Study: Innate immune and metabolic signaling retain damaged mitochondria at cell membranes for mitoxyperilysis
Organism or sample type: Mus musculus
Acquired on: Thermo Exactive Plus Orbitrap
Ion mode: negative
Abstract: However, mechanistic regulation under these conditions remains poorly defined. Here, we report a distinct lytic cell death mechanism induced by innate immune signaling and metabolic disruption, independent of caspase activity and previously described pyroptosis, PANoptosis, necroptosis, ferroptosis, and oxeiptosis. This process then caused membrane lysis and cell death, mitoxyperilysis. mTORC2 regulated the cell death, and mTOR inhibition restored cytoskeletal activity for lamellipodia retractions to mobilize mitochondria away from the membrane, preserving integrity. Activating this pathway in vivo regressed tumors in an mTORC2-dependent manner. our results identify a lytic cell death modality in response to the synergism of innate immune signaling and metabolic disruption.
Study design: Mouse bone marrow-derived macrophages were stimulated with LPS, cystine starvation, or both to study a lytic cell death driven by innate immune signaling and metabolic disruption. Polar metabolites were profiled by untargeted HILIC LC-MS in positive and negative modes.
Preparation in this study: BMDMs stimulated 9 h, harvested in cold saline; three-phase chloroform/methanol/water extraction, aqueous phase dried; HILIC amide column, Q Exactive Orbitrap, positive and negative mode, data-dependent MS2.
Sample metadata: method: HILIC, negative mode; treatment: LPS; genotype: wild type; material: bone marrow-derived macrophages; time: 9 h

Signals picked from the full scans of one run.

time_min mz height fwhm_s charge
9.51 497.1667 9.3e4 12 -
9.51 831.5054 8.4e4 17 -
9.51 619.4360 6.6e4 26 -
9.51 118.9695 5.7e4 31 -
9.51 199.0071 5.3e4 9 -
9.51 246.9892 4.6e4 12 -
9.51 85.1327 4.3e4 9 -
9.55 309.0912 3.0e5 19 -
9.55 159.0662 1.3e5 19 -
9.55 849.5548 1.2e5 24 -
9.55 645.4514 6.8e4 24 -
9.55 179.0352 6.3e4 19 -
9.55 153.9816 5.8e4 36 -
9.55 324.1040 4.4e4 21 -
9.59 111.0200 3.8e5 50 -
9.59 537.3190 1.9e5 14 -
9.59 160.0405 1.4e5 12 -
9.59 328.7565 8.3e4 21 -
9.59 189.9784 7.8e4 43 -
9.59 323.1069 7.6e4 14 -
9.59 85.0510 7.5e4 21 -
9.59 893.4970 6.9e4 12 -
9.59 274.1117 6.2e4 48 -
9.63 555.2735 7.7e5 12 1
9.63 150.8865 4.8e5 31 -
9.63 152.8837 4.0e5 50 -
9.63 270.7977 2.6e5 33 -
9.63 535.3035 2.0e5 14 -
9.63 241.0719 1.0e5 21 -
9.63 272.7947 8.0e4 36 -
9.63 202.0906 7.4e4 29 -
9.63 214.0275 5.4e4 10 -
9.63 459.1659 4.9e4 14 -
9.63 139.9989 4.7e4 17 -
9.67 807.5064 7.0e5 24 1
9.67 349.1058 3.0e5 17 1
9.67 266.8035 2.5e5 33 -
9.67 557.2893 2.4e5 12 -
9.67 134.0612 2.2e5 17 -
9.67 531.2723 2.1e5 12 -
